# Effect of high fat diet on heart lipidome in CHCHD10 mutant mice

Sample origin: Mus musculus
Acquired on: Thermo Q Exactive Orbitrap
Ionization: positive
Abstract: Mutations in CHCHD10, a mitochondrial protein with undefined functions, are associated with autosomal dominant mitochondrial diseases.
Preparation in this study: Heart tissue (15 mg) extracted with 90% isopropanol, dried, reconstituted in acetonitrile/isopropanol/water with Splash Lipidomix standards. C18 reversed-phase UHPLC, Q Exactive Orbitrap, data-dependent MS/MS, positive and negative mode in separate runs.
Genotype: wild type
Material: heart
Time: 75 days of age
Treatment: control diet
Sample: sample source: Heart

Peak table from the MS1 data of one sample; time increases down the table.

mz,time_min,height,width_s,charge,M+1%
954.7579,23.97,2.0e6,7,-,-
976.8891,23.97,1.9e6,6,-,-
927.7385,23.99,5.0e6,7,1,52
1006.8774,23.99,4.1e6,11,1,61
884.7683,23.99,2.1e6,5,-,-
911.7837,23.99,1.7e6,6,-,-
980.8607,24.01,2.3e6,7,-,-
901.7245,24.01,2.3e6,8,1,55
921.7716,24.01,1.6e6,6,-,-
813.6556,24.01,1.6e6,6,-,-
663.4533,24.01,1.1e6,5,-,-
1000.8299,24.03,6.6e6,10,1,63
782.7225,24.03,6.4e6,11,-,-
783.7257,24.03,5.2e6,7,-,-
953.7537,24.03,2.9e6,8,-,-
893.6987,24.03,2.8e6,11,1,76
936.8000,24.03,2.0e6,7,-,-
1020.8949,24.03,1.2e6,6,-,-
1034.9073,24.05,2.5e6,5,-,-
955.7679,24.05,2.5e6,6,1,86
910.7852,24.05,1.8e6,7,-,-
1008.8914,24.07,5.5e6,8,1,63
994.8751,24.07,3.7e6,8,-,-
834.5992,24.07,1.2e6,8,-,-
922.8385,24.09,6.0e6,6,-,-
996.8858,24.09,1.7e6,4,-,-
858.7613,24.13,4.8e6,14,-,-
883.7724,24.15,5.3e6,13,-,-
570.5464,24.15,4.0e6,6,-,-
827.7085,24.19,5.3e6,18,-,-
875.9007,24.19,4.0e6,14,-,-
822.6883,24.23,5.9e6,12,-,-
831.7422,24.23,3.8e6,13,-,-
828.7120,24.27,3.8e6,16,-,-
832.7403,24.29,3.8e6,7,-,-
977.8344,24.31,5.2e6,11,-,-
920.8222,24.31,4.3e6,10,1,92
866.8141,24.31,3.3e6,6,-,-
870.7018,24.31,2.3e6,5,-,-
867.7390,24.33,2.6e6,5,-,-
